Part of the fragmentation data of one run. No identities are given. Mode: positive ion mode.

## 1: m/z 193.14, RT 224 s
193.141 / 109, 120.052 / 160, 119.049 / 999, 100.076 / 73, 72.045 / 41

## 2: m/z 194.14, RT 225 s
121.055 / 84, 120.053 / 999, 119.049 / 545, 101.079 / 45, 100.076 / 61

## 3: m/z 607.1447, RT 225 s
371.112 / 172, 353.103 / 44, 341.101 / 51, 210.048 / 50, 209.044 / 999, 177.091 / 55, 176.083 / 134, 175.075 / 221,
153.055 / 51, 63.899 / 125

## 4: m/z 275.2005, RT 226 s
275.200 / 999, 173.132 / 203, 161.133 / 194, 159.116 / 329, 149.096 / 228, 147.117 / 826, 145.101 / 391, 133.101 / 927,
131.085 / 392, 121.101 / 307, 119.086 / 722, 109.102 / 207, 107.086 / 351, 105.070 / 856, 95.086 / 448, 93.070 / 400,
91.055 / 414, 81.070 / 505, 69.070 / 310, 67.055 / 267, 63.895 / 531, 63.891 / 301

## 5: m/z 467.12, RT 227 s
467.124 / 177, 449.113 / 324, 448.111 / 999, 437.114 / 70, 436.111 / 212, 433.087 / 156, 342.069 / 55, 298.043 / 72,
297.039 / 50, 289.060 / 61, 288.056 / 340, 287.051 / 815, 286.046 / 527, 285.039 / 66, 271.055 / 70, 270.051 / 51,
259.050 / 150, 258.048 / 701, 257.044 / 485, 161.060 / 62, 153.018 / 57, 148.052 / 72

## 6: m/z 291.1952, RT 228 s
291.195 / 517, 273.185 / 345, 161.096 / 497, 149.096 / 664, 147.080 / 573, 145.101 / 605, 135.080 / 999, 133.101 / 394,
131.085 / 648, 119.086 / 756, 117.070 / 305, 109.065 / 787, 107.086 / 580, 107.049 / 340, 105.070 / 510, 95.086 / 450,
93.070 / 543, 81.070 / 870, 79.055 / 477, 67.055 / 567, 57.034 / 520, 55.055 / 347

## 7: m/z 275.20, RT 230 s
275.200 / 597, 175.112 / 184, 173.132 / 144, 171.117 / 137, 161.132 / 184, 159.117 / 255, 149.096 / 182, 147.117 / 674,
145.101 / 425, 133.101 / 999, 131.085 / 277, 119.086 / 688, 107.086 / 218, 105.070 / 757, 95.086 / 315, 93.070 / 293,
91.055 / 479, 81.070 / 384, 79.055 / 172, 69.071 / 204, 67.055 / 225, 55.055 / 235

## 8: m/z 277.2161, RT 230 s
277.216 / 473, 149.133 / 278, 147.117 / 405, 135.117 / 483, 133.101 / 602, 121.101 / 622, 119.086 / 436, 111.081 / 999,
109.101 / 371, 107.086 / 779, 105.070 / 411, 95.086 / 660, 93.070 / 923, 91.055 / 333, 83.086 / 436, 81.070 / 917,
79.055 / 476, 71.086 / 300, 69.070 / 461, 67.055 / 651, 55.055 / 404, 55.019 / 504

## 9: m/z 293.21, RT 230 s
293.211 / 651, 275.201 / 152, 223.133 / 181, 163.112 / 448, 149.096 / 257, 145.101 / 229, 131.085 / 153, 125.096 / 164,
119.086 / 212, 109.101 / 160, 107.086 / 267, 105.070 / 190, 97.101 / 158, 95.086 / 271, 95.049 / 999, 93.070 / 285,
83.086 / 231, 81.070 / 361, 79.055 / 193, 69.070 / 157, 67.055 / 274, 55.055 / 287

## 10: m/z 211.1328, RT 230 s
193.122 / 196, 175.112 / 151, 157.101 / 187, 147.117 / 177, 133.101 / 159, 131.085 / 145, 129.070 / 129, 119.086 / 222,
107.086 / 134, 105.070 / 208, 97.101 / 117, 95.086 / 124, 95.049 / 340, 93.070 / 153, 91.055 / 248, 83.086 / 402,
83.050 / 436, 81.070 / 338, 81.034 / 999, 79.055 / 240, 67.055 / 237, 55.055 / 220

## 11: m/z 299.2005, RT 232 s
299.200 / 125, 243.138 / 82, 229.122 / 206, 217.122 / 52, 215.107 / 207, 203.106 / 429, 201.091 / 71, 191.107 / 55,
189.091 / 190, 177.090 / 100, 164.079 / 46, 163.075 / 999, 135.080 / 186, 123.117 / 448, 121.101 / 50, 109.101 / 120,
107.086 / 57, 97.101 / 54, 95.086 / 89, 81.070 / 99, 69.070 / 67, 55.055 / 51

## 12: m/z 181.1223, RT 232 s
181.122 / 494, 163.112 / 241, 145.101 / 205, 139.075 / 52, 135.117 / 300, 135.080 / 242, 125.060 / 318, 121.101 / 158,
121.065 / 59, 116.972 / 98, 111.080 / 60, 111.044 / 999, 109.065 / 64, 107.086 / 308, 105.070 / 53, 97.065 / 60,
95.086 / 183, 93.070 / 204, 83.050 / 110, 81.070 / 104, 57.071 / 140, 55.055 / 188

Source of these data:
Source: Euphorbiaceae
Acquired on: Q-Exactive Plus
Preparation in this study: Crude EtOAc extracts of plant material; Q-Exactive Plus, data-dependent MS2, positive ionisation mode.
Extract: ethyl acetate
Setting: New Caledonia
Method: Q-Exactive Plus, ddMS2, positive mode
Material: plant crude extract
Dataset: New Caledonian Euphorbiaceae part1
